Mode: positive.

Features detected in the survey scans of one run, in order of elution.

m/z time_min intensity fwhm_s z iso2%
588.498 15.69 4.5e1 5 1 -
553.514 15.69 4.2e1 24 - -
658.576 15.69 4.2e1 10 - -
609.569 15.69 3.8e1 6 - -
688.612 15.69 3.2e1 8 - -
100.962 15.69 1.8e1 8 - -
535.478 15.69 1.7e1 5 - -
492.422 15.69 1.5e1 7 - -
707.656 15.69 1.4e1 3 - -
365.248 15.70 5.2e1 7 - -
616.533 15.70 4.8e1 21 - -
611.579 15.70 3.3e1 3 - -
673.558 15.70 2.1e1 4 - -
765.395 15.70 1.8e1 4 - -
618.547 15.71 5.6e1 6 - -
670.570 15.71 3.4e1 5 - -
654.556 15.71 2.1e1 4 - -
927.169 15.71 1.8e1 4 - -
114.019 15.71 1.2e1 6 - -
938.500 15.71 1.2e1 3 - -
576.504 15.72 7.1e1 24 - -
141.985 15.72 5.1e1 19 - -
546.462 15.72 4.0e1 7 - -
633.566 15.72 3.8e1 4 - -
509.452 15.72 2.3e1 4 - -
687.589 15.72 1.9e1 4 - -
591.517 15.73 5.0e1 6 - -
666.634 15.73 4.4e1 5 - -
601.495 15.73 3.1e1 7 - -
502.400 15.73 1.5e1 3 - -
182.182 15.73 1.4e1 5 - -
554.513 15.74 7.5e1 4 - -
574.488 15.74 5.4e1 8 - -
621.562 15.74 3.8e1 6 - -
528.518 15.74 2.5e1 6 - -
713.617 15.74 1.6e1 3 - -
646.573 15.75 5.5e1 10 - -
581.547 15.75 3.4e1 5 - -
586.494 15.75 3.3e1 7 - -
563.485 15.75 3.2e1 5 - -
569.543 15.75 3.0e1 6 - -
680.633 15.75 2.7e1 4 - -
675.605 15.75 2.6e1 5 - -
689.627 15.75 2.1e1 5 - -
226.949 15.75 1.4e1 5 - -
650.605 15.75 5.8e1 9 - -
660.578 15.75 5.7e1 3 - -
596.560 15.75 5.6e1 5 - -
526.496 15.75 5.4e1 14 - -
602.516 15.75 5.3e1 14 - -
593.530 15.75 5.0e1 8 - -
649.595 15.75 3.4e1 7 - -
627.531 15.75 2.2e1 3 - -
671.568 15.75 1.9e1 10 - -
767.400 15.75 1.9e1 3 - -
229.138 15.75 1.7e1 5 - -
538.495 15.76 7.4e1 21 - -
636.591 15.76 7.1e1 29 1 -
536.479 15.76 6.5e1 27 - -
567.512 15.76 4.3e1 3 - -
642.535 15.76 3.9e1 7 - -
702.630 15.76 3.5e1 11 - -
686.589 15.76 3.5e1 4 - -
619.555 15.76 3.4e1 5 - -
659.573 15.76 3.0e1 9 - -
654.532 15.76 2.5e1 4 - -
492.426 15.76 2.2e1 5 - -
730.644 15.76 1.6e1 5 - -
937.499 15.76 1.4e1 6 - -
622.572 15.77 6.6e1 23 - -
546.451 15.77 4.0e1 7 - -
553.501 15.77 4.0e1 3 - -
413.248 15.77 3.6e1 8 - -
685.583 15.77 2.0e1 3 - -
466.404 15.77 1.6e1 5 - -
579.521 15.78 5.0e1 13 - -
485.307 15.78 4.6e1 4 - -
656.557 15.78 3.4e1 6 - -
553.361 15.78 2.9e1 4 - -
484.447 15.78 2.8e1 8 - -
744.674 15.78 1.6e1 7 - -
354.176 15.79 7.5e1 3 - -
588.507 15.79 5.4e1 7 - -
560.480 15.79 4.2e1 7 - -
508.447 15.79 4.2e1 12 - -
589.504 15.79 3.8e1 10 - -
927.153 15.79 2.4e1 7 - -
682.575 15.79 2.4e1 4 - -
669.550 15.79 2.1e1 3 - -
513.483 15.79 1.6e1 7 - -
638.592 15.80 5.3e1 5 - -
674.604 15.80 4.9e1 5 - -
565.514 15.80 4.6e1 4 - -
146.984 15.80 2.8e1 8 - -
715.146 15.80 2.7e1 5 - -
629.526 15.80 2.5e1 6 - -
1167.544 15.80 1.7e1 4 - -
138.979 15.80 1.4e1 2 - -
620.562 15.80 7.8e1 9 - -
538.485 15.80 7.8e1 6 - -
